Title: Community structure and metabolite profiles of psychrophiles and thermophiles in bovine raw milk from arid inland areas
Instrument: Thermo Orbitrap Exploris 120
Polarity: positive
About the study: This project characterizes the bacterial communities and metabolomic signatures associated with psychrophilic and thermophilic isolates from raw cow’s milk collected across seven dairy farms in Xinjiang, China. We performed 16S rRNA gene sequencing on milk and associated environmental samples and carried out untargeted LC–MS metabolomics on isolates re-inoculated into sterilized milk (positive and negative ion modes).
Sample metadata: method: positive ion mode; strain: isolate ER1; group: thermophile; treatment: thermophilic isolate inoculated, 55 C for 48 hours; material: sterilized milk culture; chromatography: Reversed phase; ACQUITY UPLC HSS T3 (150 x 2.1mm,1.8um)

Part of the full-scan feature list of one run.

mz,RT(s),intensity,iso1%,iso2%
375.4106,40,3.9e5,-,-
557.8609,40,3.9e5,-,-
514.8848,40,3.8e5,-,-
450.3933,40,3.8e5,48,-
441.9303,40,3.5e5,-,-
146.4995,40,3.3e5,-,-
462.8493,40,3.1e5,-,-
164.0670,40,2.9e5,-,-
220.9435,40,2.9e5,-,-
318.9134,40,2.8e5,-,-
378.9298,40,2.8e5,-,-
148.0168,40,2.8e5,-,-
416.4067,40,2.6e5,-,-
128.5197,40,2.6e5,-,-
373.9171,40,2.3e5,-,-
104.0302,40,2.2e5,-,-
350.9014,40,2.2e5,-,-
483.9046,40,2.1e5,-,-
333.8783,40,2.1e5,-,-
313.9508,40,2.1e5,-,-
155.5048,40,2.0e5,-,-
202.9708,40,2.0e5,-,-
258.9637,40,1.9e5,-,-
506.3844,40,1.7e5,-,-
214.0047,40,1.7e5,-,-
361.9365,40,1.7e5,-,-
238.9540,40,1.6e5,-,-
211.9716,40,1.5e5,-,-
256.9306,40,1.5e5,-,-
406.4012,40,5.4e5,63,-
423.3955,40,5.3e5,47,-
588.8143,40,5.2e5,-,-
449.3941,40,4.8e5,68,-
464.3906,40,4.5e5,42,-
432.8940,40,4.4e5,-,-
358.4167,40,4.2e5,57,-
367.4218,40,3.9e5,-,-
457.3822,40,3.4e5,81,-
488.3748,40,3.3e5,-,-
377.9133,40,3.3e5,41,-
544.8421,40,3.1e5,-,-
147.0305,40,3.1e5,-,-
407.4008,40,3.1e5,-,-
514.3718,40,2.9e5,-,-
455.9082,40,2.8e5,-,-
277.9478,40,2.6e5,-,-
432.4005,40,2.6e5,-,-
133.9761,40,2.6e5,-,-
139.5094,40,2.6e5,-,-
393.4204,40,2.6e5,-,-
424.3946,40,2.5e5,-,-
398.4127,40,2.2e5,-,-
487.3577,40,2.1e5,-,-
139.0116,40,2.0e5,-,-
247.9563,40,2.0e5,-,-
148.5146,40,1.8e5,-,-
292.4208,40,1.7e5,-,-
258.9292,40,1.6e5,-,-
102.5322,40,1.5e5,-,-
190.9651,40,1.4e5,-,-
446.8279,40,1.2e5,-,-
184.0281,40,4.8e5,-,-
460.8896,40,4.5e5,-,-
136.5084,40,4.5e5,-,-
349.4109,40,4.1e5,-,-
321.9396,40,3.8e5,-,-
242.9676,40,3.5e5,-,-
275.9876,40,3.5e5,-,-
142.0516,40,3.4e5,-,-
374.3944,40,3.0e5,-,-
415.3895,40,2.7e5,-,-
199.9705,40,2.6e5,-,-
182.9023,40,2.5e5,-,-
168.0098,40,2.5e5,-,-
537.3568,40,2.4e5,-,-
544.3479,40,2.3e5,-,-
415.8679,40,2.0e5,-,-
120.9808,40,2.0e5,-,-
389.8952,40,1.8e5,-,-
320.9232,40,1.8e5,-,-
302.4426,40,1.3e5,-,-
331.8454,40,1.2e5,-,-
124.5000,41,4.8e5,-,-
347.9099,41,4.7e5,-,-
422.3786,41,4.7e5,-,-
479.3687,41,4.5e5,79,-
357.4000,41,4.3e5,-,-
116.0019,41,4.3e5,-,-
126.9833,41,4.3e5,-,-
218.9105,41,3.9e5,-,-
415.4070,41,3.3e5,-,-
309.4152,41,3.0e5,-,-
386.9191,41,2.7e5,-,-
327.8845,41,2.6e5,-,-
118.9838,41,2.3e5,-,-
461.8028,41,2.2e5,-,-
329.8854,41,2.2e5,-,-
403.9116,41,2.2e5,-,-
300.9028,41,2.1e5,-,-
318.4204,41,2.0e5,-,-
128.9824,41,2.0e5,-,-
349.8556,41,1.8e5,-,-
254.9316,41,1.6e5,-,-
496.3629,41,1.5e5,-,-
159.9650,41,1.4e5,-,-
196.9279,41,1.3e5,-,-
266.9111,41,1.1e5,-,-
445.8254,41,5.3e5,-,-
143.0015,41,5.2e5,-,-
171.0056,41,4.8e5,-,-
301.4265,41,3.1e5,-,-
197.9264,41,2.6e5,-,-
310.4317,41,2.5e5,-,-
114.4782,41,2.3e5,-,-
230.8899,41,4.6e5,-,-
117.9596,41,1.8e5,-,-
142.9777,41,1.8e5,-,-
432.3828,41,1.8e5,-,-
167.9772,41,1.3e5,-,-
316.9141,42,3.7e5,-,-
293.8981,42,3.2e5,-,-
219.8977,42,3.1e5,-,-
417.8303,42,2.1e5,-,-
195.9267,42,1.4e5,-,-
140.9618,42,1.2e5,-,-
139.9633,42,1.2e5,-,-
243.9221,42,5.5e5,-,-
199.9271,42,2.3e5,-,-
139.9822,42,2.2e5,-,-
154.4857,42,1.6e5,-,-
145.9544,42,1.1e5,-,-
101.5086,42,9.4e4,-,-
302.8994,42,7.7e4,-,-
225.9116,42,5.0e5,-,-
266.9381,42,2.9e5,-,-
156.9660,42,2.7e5,-,-
111.9684,42,9.6e4,-,-
195.9936,42,8.5e4,-,-
162.9982,42,1.3e5,-,-
100.0138,42,1.0e5,-,-
284.9381,43,4.1e5,-,-
396.8855,43,3.3e5,-,-
185.1148,43,3.0e5,-,-
464.8728,43,3.8e5,-,-
480.8501,43,2.7e5,-,-
532.8601,43,2.6e5,-,-
318.9374,43,2.5e5,-,-
736.8220,43,2.1e5,-,-
600.8480,43,2.0e5,-,-
300.9160,43,1.9e5,-,-
616.8252,43,1.7e5,-,-
315.8801,43,1.7e5,-,-
454.9122,43,1.5e5,-,-
268.9607,43,1.2e5,-,-
268.9249,43,8.1e4,-,-
606.8647,43,5.4e5,17,13
622.8419,43,5.3e5,-,-
674.8515,43,4.1e5,-,-
758.8164,43,4.1e5,-,-
826.8034,43,3.8e5,-,-
810.8261,43,3.5e5,-,-
170.9577,43,3.2e5,-,-
473.8366,43,2.4e5,-,-
366.8654,43,2.1e5,-,-
386.9251,43,2.0e5,-,-
193.9736,43,1.9e5,-,-
298.8774,43,1.9e5,-,-
413.2662,43,1.6e5,-,-
658.8744,43,1.4e5,-,-
522.8998,43,1.3e5,-,-
314.0975,43,1.2e5,-,-
355.8728,43,1.2e5,-,-
788.8298,43,1.1e5,-,-
720.8440,43,1.0e5,-,-
423.8601,43,1.0e5,-,-
389.8715,43,9.4e4,-,-
774.7885,43,9.4e4,-,-
693.8367,43,9.4e4,-,-
261.1306,43,8.3e4,-,-
307.8925,43,8.0e4,-,-
321.8846,43,8.0e4,-,-
782.8080,43,7.6e4,-,-
343.8778,43,6.0e4,-,-
816.8440,44,4.6e5,22,-
884.8321,44,4.4e5,27,-
742.8379,44,3.3e5,-,-
952.8198,44,3.2e5,-,-
894.7906,44,2.8e5,-,-
759.8543,44,2.8e5,-,-
878.8138,44,2.7e5,-,-
946.8010,44,2.4e5,-,-
798.8272,44,2.1e5,-,-
722.8504,44,2.1e5,-,-
962.7777,44,2.1e5,-,-
790.8380,44,1.9e5,-,-
434.8523,44,1.9e5,-,-
734.3495,44,1.8e5,-,-
870.3247,44,1.8e5,-,-
730.8396,44,1.7e5,-,-
756.8453,44,1.7e5,-,-
